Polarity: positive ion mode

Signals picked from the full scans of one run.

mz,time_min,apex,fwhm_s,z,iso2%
1465.308,4.42,3.5e1,2,-,-
785.184,4.42,2.4e1,5,-,-
802.192,4.42,2.3e1,4,-,-
219.105,4.43,5.8e1,4,-,-
518.211,4.45,2.2e1,2,-,-
155.033,4.45,1.8e1,3,-,-
486.201,4.45,1.1e1,4,-,-
593.149,4.46,5.6e1,3,-,-
209.083,4.46,1.9e1,4,-,-
114.971,4.47,1.1e1,3,-,-
112.017,4.48,1.3e1,7,-,-
115.964,4.48,1.2e1,2,-,-
737.080,4.49,6.1e1,3,3,-
496.222,4.49,5.5e1,2,-,-
141.965,4.49,2.6e1,5,-,-
536.233,4.51,4.3e1,5,-,-
111.982,4.51,1.1e1,5,-,-
130.969,4.52,5.3e1,51,-,-
318.192,4.52,2.8e1,3,-,-
463.130,4.52,1.3e1,4,-,-
514.903,4.52,4.2e1,3,-,-
128.950,4.52,3.6e1,6,-,-
682.138,4.53,6.1e1,4,-,-
508.246,4.54,1.2e1,3,-,-
158.003,4.56,1.9e1,6,-,-
147.043,4.56,1.1e1,4,-,-
159.969,4.57,1.3e1,4,-,-
112.020,4.57,1.0e1,5,-,-
496.219,4.57,5.4e1,4,-,-
771.698,4.57,2.2e1,5,3,-
790.237,4.57,1.1e1,5,-,-
154.989,4.57,8.2e0,4,-,-
577.165,4.58,5.2e1,4,-,-
364.213,4.58,1.4e1,4,-,-
114.974,4.58,1.1e1,5,-,-
110.023,4.58,1.1e1,4,-,-
302.211,4.59,5.4e1,3,-,-
112.018,4.60,1.6e1,8,-,-
169.977,4.60,1.2e1,5,-,-
113.966,4.61,4.1e1,18,-,-
489.254,4.61,1.4e1,3,-,-
100.508,4.61,1.0e1,9,-,-
363.143,4.62,4.2e1,3,-,-
356.233,4.62,3.9e1,4,-,-
482.246,4.62,2.3e1,4,-,-
107.075,4.62,1.3e1,2,-,-
481.230,4.63,4.4e1,4,-,-
639.163,4.63,6.2e1,3,-,-
251.095,4.63,1.4e1,2,-,-
502.305,4.63,1.0e1,6,-,-
130.011,4.63,8.1e0,6,-,-
342.153,4.64,5.2e1,4,-,-
312.127,4.65,5.3e1,4,-,-
137.061,4.65,5.1e1,3,-,-
110.020,4.66,1.7e1,9,-,-
626.169,4.67,3.1e1,4,-,-
148.051,4.68,4.2e1,3,-,-
289.992,4.68,4.1e1,3,-,-
569.206,4.68,1.8e1,3,-,-
318.180,4.68,3.3e1,4,-,-
114.973,4.68,1.1e1,5,-,-
596.175,4.71,4.4e1,9,-,-
141.960,4.71,3.3e1,14,-,-
143.961,4.71,8.1e0,5,-,-
736.395,4.73,3.9e1,4,-,-
831.241,4.74,5.5e1,3,-,-
544.058,4.74,5.2e1,3,-,-
736.412,4.74,3.7e1,4,-,-
736.927,4.74,1.6e1,4,-,-
735.889,4.75,4.7e1,5,-,-
158.006,4.75,1.5e1,11,-,-
156.970,4.76,1.4e1,2,-,-
344.260,4.77,5.4e1,3,-,-
186.963,4.78,2.5e1,4,-,-
159.962,4.78,1.3e1,5,-,-
787.222,4.79,2.4e1,7,-,-
154.992,4.79,1.1e1,3,-,-
578.154,4.81,3.4e1,11,-,-
100.510,4.81,1.7e1,4,-,-
758.019,4.82,4.8e1,3,3,-
624.277,4.82,3.5e1,4,-,-
169.979,4.82,1.1e1,7,-,-
165.056,4.83,3.9e1,3,-,-
1601.454,4.85,3.4e1,3,-,-
800.201,4.85,4.5e1,4,-,-
840.154,4.85,2.2e1,3,-,-
1512.422,4.86,6.2e1,2,1,-
812.683,4.86,2.8e1,3,-,-
783.170,4.86,2.7e1,2,-,-
211.132,4.87,3.0e1,3,-,-
1597.366,4.87,2.5e1,4,-,-
779.218,4.87,1.6e1,3,-,-
1594.343,4.88,6.0e1,4,1,83
799.173,4.88,3.4e1,5,-,-
914.100,4.88,2.3e1,4,-,-
786.195,4.88,2.0e1,4,-,-
648.078,4.89,3.6e1,3,-,-
479.113,4.89,2.0e1,4,-,-
414.071,4.90,2.2e1,4,-,-
851.270,4.92,3.6e1,3,-,-
